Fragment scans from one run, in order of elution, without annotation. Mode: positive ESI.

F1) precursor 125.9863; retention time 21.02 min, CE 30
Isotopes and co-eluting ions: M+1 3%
<peaks>
84.9602[1.00]
102.9707[0.06]
</peaks>

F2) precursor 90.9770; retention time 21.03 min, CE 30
<peaks>
55.4909[1.00]
</peaks>

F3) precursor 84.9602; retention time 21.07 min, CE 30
<peaks>
56.9652[0.24]
84.9602[1.00]
</peaks>

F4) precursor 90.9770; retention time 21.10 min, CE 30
<peaks>
55.8347[0.92]
59.5660[0.90]
61.9962[1.00]
63.3629[0.84]
77.4394[0.96]
80.3120[0.96]
</peaks>

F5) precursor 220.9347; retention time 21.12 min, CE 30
<peaks>
57.0600[0.11]
68.9541[0.11]
90.9770[1.00]
</peaks>

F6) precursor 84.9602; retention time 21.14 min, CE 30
<peaks>
51.9536[0.15]
56.9650[0.29]
68.0498[0.22]
71.1039[0.15]
84.9603[1.00]
</peaks>

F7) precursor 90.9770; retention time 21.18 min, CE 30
<peaks>
65.0332[0.95]
74.6035[0.94]
86.3624[1.00]
</peaks>

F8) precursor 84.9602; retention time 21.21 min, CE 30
<peaks>
56.0500[0.14]
56.9651[0.28]
84.9601[1.00]
</peaks>

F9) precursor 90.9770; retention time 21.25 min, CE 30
<peaks>
55.6210[1.00]
79.7332[0.97]
</peaks>

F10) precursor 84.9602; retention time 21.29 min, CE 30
<peaks>
56.9651[0.25]
68.0498[0.14]
84.9601[1.00]
</peaks>

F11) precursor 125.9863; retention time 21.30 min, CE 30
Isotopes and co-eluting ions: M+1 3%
<peaks>
84.9602[1.00]
102.9704[0.05]
</peaks>

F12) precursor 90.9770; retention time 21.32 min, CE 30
<peaks>
55.0641[0.94]
58.9103[0.94]
64.8768[1.00]
66.2254[0.92]
</peaks>

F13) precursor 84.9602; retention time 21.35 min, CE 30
<peaks>
53.9903[0.13]
56.9652[0.29]
84.9602[1.00]
</peaks>

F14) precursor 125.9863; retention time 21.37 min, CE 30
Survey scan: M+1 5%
<peaks>
84.9602[1.00]
102.9702[0.06]
</peaks>

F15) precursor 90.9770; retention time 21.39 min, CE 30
<peaks>
51.5839[1.00]
56.1992[0.94]
80.4985[0.99]
</peaks>

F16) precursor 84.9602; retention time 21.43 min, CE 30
<peaks>
56.9652[0.36]
84.9601[1.00]
</peaks>

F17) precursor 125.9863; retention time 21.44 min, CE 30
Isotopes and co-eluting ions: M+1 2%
<peaks>
84.9602[1.00]
102.9704[0.07]
</peaks>

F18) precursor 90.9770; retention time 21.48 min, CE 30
<peaks>
55.9786[0.75]
57.0398[0.82]
60.9332[1.00]
63.0290[0.88]
63.0929[0.86]
65.9161[0.81]
69.9247[0.80]
78.9281[0.73]
79.8681[0.87]
80.0246[0.93]
</peaks>

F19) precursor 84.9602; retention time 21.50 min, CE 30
<peaks>
56.9652[0.26]
68.0497[0.14]
84.9601[1.00]
</peaks>

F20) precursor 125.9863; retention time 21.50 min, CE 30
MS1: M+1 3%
<peaks>
84.9602[1.00]
102.9703[0.05]
</peaks>

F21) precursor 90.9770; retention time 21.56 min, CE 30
<peaks>
90.6081[0.58]
91.0549[1.00]
</peaks>

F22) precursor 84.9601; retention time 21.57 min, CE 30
<peaks>
56.9651[0.37]
63.0431[0.16]
68.0495[0.26]
84.9604[1.00]
</peaks>

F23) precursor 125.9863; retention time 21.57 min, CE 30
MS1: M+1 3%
<peaks>
84.9602[1.00]
102.9705[0.06]
</peaks>

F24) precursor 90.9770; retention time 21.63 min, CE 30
<peaks>
50.8276[0.80]
53.2819[0.80]
59.8677[1.00]
65.2852[0.72]
68.2329[0.76]
</peaks>

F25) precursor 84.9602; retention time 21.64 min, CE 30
<peaks>
56.9652[0.23]
69.0896[0.13]
84.9602[1.00]
</peaks>

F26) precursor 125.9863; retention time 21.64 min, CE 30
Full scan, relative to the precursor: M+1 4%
<peaks>
84.9602[1.00]
102.9701[0.06]
</peaks>

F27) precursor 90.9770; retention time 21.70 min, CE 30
<peaks>
50.9756[0.75]
60.0473[0.68]
62.0133[1.00]
62.0649[0.72]
62.9560[0.65]
66.9052[0.71]
68.0124[0.80]
69.0251[0.82]
75.0486[0.83]
77.0924[0.79]
80.9302[0.76]
83.8675[0.98]
</peaks>

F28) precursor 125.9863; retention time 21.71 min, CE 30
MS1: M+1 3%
<peaks>
84.9602[1.00]
102.9705[0.06]
</peaks>

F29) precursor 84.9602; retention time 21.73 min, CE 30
<peaks>
56.9650[0.16]
61.0820[0.15]
62.9310[0.14]
64.9039[0.13]
68.0495[0.19]
84.9602[1.00]
</peaks>

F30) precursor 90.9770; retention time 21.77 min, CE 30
<peaks>
64.6190[0.89]
82.4488[1.00]
83.3725[0.83]
</peaks>

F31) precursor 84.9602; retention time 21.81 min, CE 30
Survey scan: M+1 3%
<peaks>
56.9648[0.29]
68.0497[0.19]
78.0139[0.13]
84.9603[1.00]
</peaks>

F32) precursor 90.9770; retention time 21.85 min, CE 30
<peaks>
60.5383[0.95]
70.5002[0.85]
72.2901[0.89]
72.3302[1.00]
</peaks>

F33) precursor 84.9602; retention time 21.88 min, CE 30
<peaks>
56.9652[0.29]
68.0253[0.15]
68.0496[0.26]
84.9599[1.00]
</peaks>

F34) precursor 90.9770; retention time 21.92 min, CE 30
<peaks>
62.9941[0.88]
83.1977[1.00]
</peaks>

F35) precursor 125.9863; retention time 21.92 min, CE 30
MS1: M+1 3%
<peaks>
84.9601[1.00]
102.9706[0.05]
</peaks>

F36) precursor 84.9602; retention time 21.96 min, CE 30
<peaks>
56.9652[0.18]
84.9602[1.00]
</peaks>

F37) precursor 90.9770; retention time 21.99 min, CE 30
<peaks>
51.2239[1.00]
</peaks>

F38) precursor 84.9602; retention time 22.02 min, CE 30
<peaks>
56.9652[0.37]
68.0497[0.16]
79.0463[0.14]
84.9601[1.00]
</peaks>

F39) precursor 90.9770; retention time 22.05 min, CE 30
<peaks>
54.4880[0.92]
57.3005[0.81]
62.6796[1.00]
71.8713[0.88]
</peaks>

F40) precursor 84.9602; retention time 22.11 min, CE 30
<peaks>
56.9649[0.19]
75.9019[0.13]
76.9775[0.14]
84.9602[1.00]
</peaks>

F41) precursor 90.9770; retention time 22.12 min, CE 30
<peaks>
50.6759[1.00]
64.7235[0.92]
</peaks>

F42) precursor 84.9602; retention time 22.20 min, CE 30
<peaks>
56.9652[0.35]
84.9601[1.00]
</peaks>

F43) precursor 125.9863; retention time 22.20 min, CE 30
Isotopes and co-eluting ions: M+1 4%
<peaks>
84.9602[1.00]
</peaks>

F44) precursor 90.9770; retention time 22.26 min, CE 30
<peaks>
50.5626[0.86]
69.6991[1.00]
</peaks>

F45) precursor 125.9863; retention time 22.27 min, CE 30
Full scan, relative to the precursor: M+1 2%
<peaks>
84.9601[1.00]
102.9703[0.05]
</peaks>

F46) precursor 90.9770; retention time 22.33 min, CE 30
<peaks>
61.0087[0.78]
61.8948[0.85]
61.9270[0.85]
62.9878[0.71]
63.0198[0.87]
68.0493[0.75]
80.9744[1.00]
</peaks>

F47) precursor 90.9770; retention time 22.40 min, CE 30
<peaks>
58.0814[1.00]
</peaks>

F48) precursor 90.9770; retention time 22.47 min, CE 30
<peaks>
68.8717[0.76]
69.6074[0.82]
73.8647[1.00]
79.3345[0.94]
82.3793[0.76]
83.2935[0.90]
</peaks>

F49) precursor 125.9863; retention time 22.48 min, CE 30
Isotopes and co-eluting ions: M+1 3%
<peaks>
84.9602[1.00]
102.9707[0.06]
</peaks>

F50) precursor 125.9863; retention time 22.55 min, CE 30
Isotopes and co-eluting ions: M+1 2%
<peaks>
84.9602[1.00]
102.9707[0.06]
</peaks>

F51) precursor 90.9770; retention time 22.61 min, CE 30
<peaks>
70.8869[1.00]
78.6681[0.82]
</peaks>

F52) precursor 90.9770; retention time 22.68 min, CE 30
<peaks>
72.1204[0.99]
86.8149[1.00]
90.9765[0.94]
</peaks>

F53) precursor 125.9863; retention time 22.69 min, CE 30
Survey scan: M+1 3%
<peaks>
84.9602[1.00]
102.9705[0.05]
</peaks>

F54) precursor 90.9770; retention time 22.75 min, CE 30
<peaks>
66.0872[0.71]
76.1379[0.79]
81.5211[0.79]
87.6224[1.00]
</peaks>

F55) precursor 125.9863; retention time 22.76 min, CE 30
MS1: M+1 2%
<peaks>
84.9602[1.00]
102.9705[0.06]
</peaks>

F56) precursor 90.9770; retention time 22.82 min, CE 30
<peaks>
51.9332[0.82]
64.1304[0.72]
66.0774[0.80]
66.2509[0.83]
69.1914[1.00]
</peaks>

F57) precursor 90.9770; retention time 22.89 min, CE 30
<peaks>
65.5630[1.00]
</peaks>

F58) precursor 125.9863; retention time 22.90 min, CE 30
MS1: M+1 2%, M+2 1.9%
<peaks>
84.9602[1.00]
102.9705[0.04]
</peaks>

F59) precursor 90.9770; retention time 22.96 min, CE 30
<peaks>
57.2219[0.90]
63.9235[0.82]
77.3745[1.00]
</peaks>

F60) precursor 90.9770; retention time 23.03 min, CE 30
<peaks>
58.4639[0.73]
68.0323[0.85]
72.8855[0.89]
87.2131[1.00]
</peaks>

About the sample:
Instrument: Thermo Q Exactive HF hybrid Orbitrap
Run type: pooled QC
This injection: chromatography: HILIC; XBridge BEH Amide (100 x 2.1mm,2.5um); material: Feces
Title: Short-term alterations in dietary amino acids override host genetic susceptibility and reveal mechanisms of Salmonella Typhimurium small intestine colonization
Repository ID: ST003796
